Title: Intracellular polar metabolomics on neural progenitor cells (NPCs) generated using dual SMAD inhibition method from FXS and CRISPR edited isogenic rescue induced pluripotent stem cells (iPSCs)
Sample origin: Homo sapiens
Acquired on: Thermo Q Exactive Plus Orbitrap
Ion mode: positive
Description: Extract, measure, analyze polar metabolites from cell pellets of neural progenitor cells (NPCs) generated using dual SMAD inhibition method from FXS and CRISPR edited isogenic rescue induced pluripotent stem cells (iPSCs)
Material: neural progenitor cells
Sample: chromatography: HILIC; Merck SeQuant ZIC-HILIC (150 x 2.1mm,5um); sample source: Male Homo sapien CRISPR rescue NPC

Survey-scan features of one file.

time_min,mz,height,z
3.76,124.076,2.0e5,-
3.76,261.121,6.4e4,-
3.76,177.066,5.7e4,-
3.79,170.089,9.5e4,-
3.79,122.060,7.8e4,-
3.79,126.077,7.1e4,-
3.79,230.102,5.7e4,-
3.79,211.180,5.3e4,-
3.79,120.081,5.2e4,-
3.81,193.133,1.3e5,-
3.81,222.112,9.2e4,-
3.81,381.079,6.2e4,-
3.81,135.092,5.8e4,-
3.81,117.066,4.9e4,-
3.84,212.139,7.0e4,-
3.84,220.118,6.3e4,-
3.84,207.124,5.0e4,-
3.84,214.107,5.0e4,-
3.84,206.154,4.7e4,-
3.86,178.098,8.0e4,-
3.86,171.138,6.4e4,-
3.86,85.040,4.9e4,-
3.88,368.425,1.0e5,-
3.88,240.143,7.0e4,-
3.88,233.151,7.0e4,-
3.88,122.086,6.7e4,-
3.88,161.071,6.5e4,-
3.88,173.081,6.2e4,-
3.88,217.118,5.7e4,-
3.91,230.140,2.1e5,-
3.91,207.017,9.8e4,-
3.91,147.055,7.2e4,-
3.91,75.056,5.7e4,-
3.91,207.076,5.0e4,-
3.93,137.071,2.0e5,-
3.93,209.102,1.9e5,-
3.93,128.954,1.9e5,-
3.93,247.058,1.1e5,-
3.93,94.065,1.1e5,-
3.93,177.095,7.5e4,-
3.93,467.189,7.4e4,-
3.93,175.086,5.5e4,-
3.93,203.139,4.9e4,-
3.93,200.058,4.5e4,-
3.96,149.071,4.0e5,-
3.96,150.077,2.3e5,-
3.96,233.078,2.2e5,-
3.96,217.104,1.9e5,-
3.96,291.084,1.6e5,-
3.96,275.089,1.3e5,-
3.96,231.084,7.9e4,-
3.96,230.150,7.0e4,-
3.96,98.097,6.8e4,-
3.96,278.108,6.3e4,-
3.96,137.107,6.0e4,-
3.96,421.173,5.1e4,-
3.98,182.092,7.1e4,-
4.00,175.108,6.9e4,-
4.00,400.244,6.8e4,-
4.00,240.113,5.4e4,-
4.00,100.051,4.7e4,-
4.03,85.029,1.3e5,-
4.03,310.114,6.3e4,-
4.03,384.222,5.9e4,-
4.03,261.073,5.4e4,-
4.05,91.055,3.3e5,-
4.05,118.082,1.1e5,-
4.05,435.165,6.0e4,-
4.05,251.096,5.8e4,-
4.07,232.166,7.7e4,-
4.07,192.088,4.9e4,-
4.10,313.175,8.7e4,-
4.10,116.090,6.2e4,-
4.10,230.102,5.7e4,-
4.12,92.037,4.1e5,-
4.12,277.199,1.6e5,-
4.12,118.123,9.7e4,-
4.12,226.107,5.4e4,-
4.12,168.102,5.0e4,-
4.12,120.081,4.7e4,-
4.15,122.086,6.9e4,-
4.15,160.901,5.4e4,-
4.15,389.257,4.9e4,-
4.17,148.087,1.1e5,-
4.17,130.050,5.7e4,-
4.17,209.128,5.4e4,-
4.17,140.107,4.8e4,-
4.17,156.065,4.7e4,-
4.19,191.048,1.0e5,-
4.19,207.124,6.6e4,-
4.19,156.077,6.1e4,-
4.19,135.055,5.8e4,-
4.22,163.098,1.3e5,-
4.22,189.113,9.7e4,-
4.22,206.117,9.5e4,-
4.22,252.144,8.0e4,-
4.22,257.113,7.5e4,-
4.22,179.092,7.2e4,-
4.22,106.053,6.6e4,-
4.22,164.070,5.2e4,-
4.24,112.040,1.6e5,-
4.24,227.102,8.1e4,-
4.24,203.103,7.8e4,-
4.24,169.133,5.7e4,-
4.24,205.097,5.2e4,-
4.24,181.108,4.1e4,-
4.27,143.081,2.9e5,-
4.27,159.149,1.9e5,-
4.27,180.102,1.5e5,-
4.27,71.061,6.7e4,-
4.27,97.040,4.8e4,-
4.29,138.066,1.8e5,-
4.29,222.116,1.6e5,-
4.29,200.237,9.0e4,-
4.29,91.095,5.7e4,-
4.29,130.106,5.0e4,-
4.29,212.084,4.9e4,-
4.29,228.134,4.4e4,-
4.31,183.076,1.3e5,-
4.31,196.097,7.6e4,-
4.31,230.102,5.8e4,-
4.31,237.123,5.7e4,-
4.31,207.087,5.3e4,-
4.31,255.243,4.9e4,-
4.31,128.107,4.3e4,-
4.34,405.199,9.0e4,-
4.34,75.056,6.1e4,-
4.36,200.092,1.8e5,-
4.36,82.066,7.2e4,-
4.36,250.987,6.6e4,-
4.39,165.066,9.7e4,-
4.39,270.109,6.6e4,-
4.39,195.088,6.5e4,-
4.39,117.066,6.1e4,-
4.39,194.067,5.8e4,-
4.41,125.090,3.3e5,-
4.41,169.072,1.3e5,-
4.41,174.112,1.2e5,-
4.41,156.102,8.1e4,-
4.41,108.081,7.6e4,-
4.41,207.124,6.2e4,-
4.43,143.154,3.0e5,-
4.43,134.118,2.2e5,-
4.43,136.076,8.2e4,-
4.43,127.039,7.9e4,-
4.43,165.077,5.4e4,-
4.43,196.126,5.2e4,-
4.46,221.115,2.0e5,-
4.46,264.081,2.0e5,-
4.46,160.097,1.6e5,-
4.46,178.072,1.2e5,-
4.46,148.116,8.4e4,-
4.46,236.073,5.7e4,-
4.46,251.069,5.3e4,-
4.46,178.108,4.9e4,-
4.48,137.059,2.6e5,-
4.48,118.082,1.3e5,-
4.48,324.091,1.1e5,-
4.48,151.061,1.1e5,-
4.48,160.062,9.5e4,-
4.48,238.118,6.3e4,-
4.48,128.090,6.1e4,-
4.48,137.107,6.0e4,-
4.48,217.118,5.6e4,-
4.51,116.034,8.8e4,-
4.51,164.082,8.6e4,-
4.51,210.133,7.8e4,-
4.51,232.082,7.1e4,-
4.51,98.023,7.0e4,-
4.51,196.108,6.0e4,-
4.51,629.313,5.7e4,-
4.53,102.055,1.4e5,-
4.53,220.103,1.2e5,-
4.53,248.077,7.6e4,-
4.53,136.067,7.4e4,-
4.53,222.149,6.7e4,-
4.53,207.028,5.8e4,-
4.55,258.074,3.0e5,-
4.55,220.132,2.5e5,-
4.55,124.039,1.3e5,-
4.55,118.082,1.2e5,-
4.55,173.092,1.1e5,-
4.55,206.103,7.5e4,-
4.55,176.107,5.5e4,-
4.58,245.095,3.7e5,1
4.58,142.050,1.9e5,-
4.58,138.091,7.4e4,-
4.58,240.142,7.3e4,-
4.58,421.173,6.8e4,-
4.58,251.096,5.8e4,-
4.60,164.067,1.2e5,-
4.60,227.085,6.4e4,-
4.62,284.206,4.4e5,-
4.62,146.165,3.4e5,-
4.62,140.082,2.4e5,-
4.62,101.071,2.4e5,-
4.62,278.247,1.9e5,-
4.62,137.082,1.7e5,-
4.62,194.092,1.5e5,-
4.62,131.082,1.2e5,-
